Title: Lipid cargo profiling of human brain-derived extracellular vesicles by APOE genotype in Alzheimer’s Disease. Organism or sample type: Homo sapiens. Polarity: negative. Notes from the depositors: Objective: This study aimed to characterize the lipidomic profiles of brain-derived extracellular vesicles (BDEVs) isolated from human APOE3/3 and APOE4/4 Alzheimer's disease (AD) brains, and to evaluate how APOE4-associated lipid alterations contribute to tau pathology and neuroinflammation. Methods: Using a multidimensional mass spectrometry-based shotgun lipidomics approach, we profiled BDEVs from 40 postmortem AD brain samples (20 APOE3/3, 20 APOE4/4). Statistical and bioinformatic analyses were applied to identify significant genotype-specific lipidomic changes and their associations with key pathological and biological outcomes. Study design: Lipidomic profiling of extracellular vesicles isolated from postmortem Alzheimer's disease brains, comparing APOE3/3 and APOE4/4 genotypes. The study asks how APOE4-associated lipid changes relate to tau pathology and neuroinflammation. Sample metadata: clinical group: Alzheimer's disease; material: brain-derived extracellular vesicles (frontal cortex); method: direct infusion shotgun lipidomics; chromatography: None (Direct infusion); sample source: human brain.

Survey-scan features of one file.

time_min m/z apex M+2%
0.10 992.926 2.1e5 -
0.10 883.930 1.8e5 -
0.10 826.437 1.6e5 -
0.10 843.438 1.5e5 -
0.10 983.923 1.4e5 -
0.10 593.957 1.2e5 -
0.10 960.939 1.1e5 -
0.10 627.455 1.0e5 -
0.10 735.447 9.4e4 -
0.10 918.434 7.7e4 -
0.10 692.945 6.7e5 -
0.10 675.943 3.8e5 -
0.10 784.941 2.3e5 -
0.10 600.959 1.2e5 -
0.10 856.932 1.1e5 -
0.10 650.955 1.1e5 -
0.10 563.437 7.9e4 -
0.10 700.503 6.3e4 -
0.11 601.955 3.6e5 -
0.11 876.434 1.6e5 -
0.11 668.448 1.4e5 -
0.11 916.931 1.4e5 -
0.11 940.932 1.2e5 -
0.11 602.456 1.2e5 -
0.12 634.950 4.7e5 -
0.12 790.942 2.3e5 -
0.12 610.454 2.1e5 -
0.12 776.439 1.8e5 -
0.12 967.928 1.5e5 -
0.12 730.957 1.4e5 -
0.12 926.431 1.4e5 -
0.12 685.449 1.3e5 -
0.12 859.433 1.2e5 -
0.12 751.440 1.2e5 -
0.12 701.443 1.1e5 -
0.12 567.961 1.1e5 -
0.12 968.950 9.1e4 -
0.12 607.956 9.1e4 -
0.12 616.960 8.9e4 -
0.12 992.423 8.8e4 -
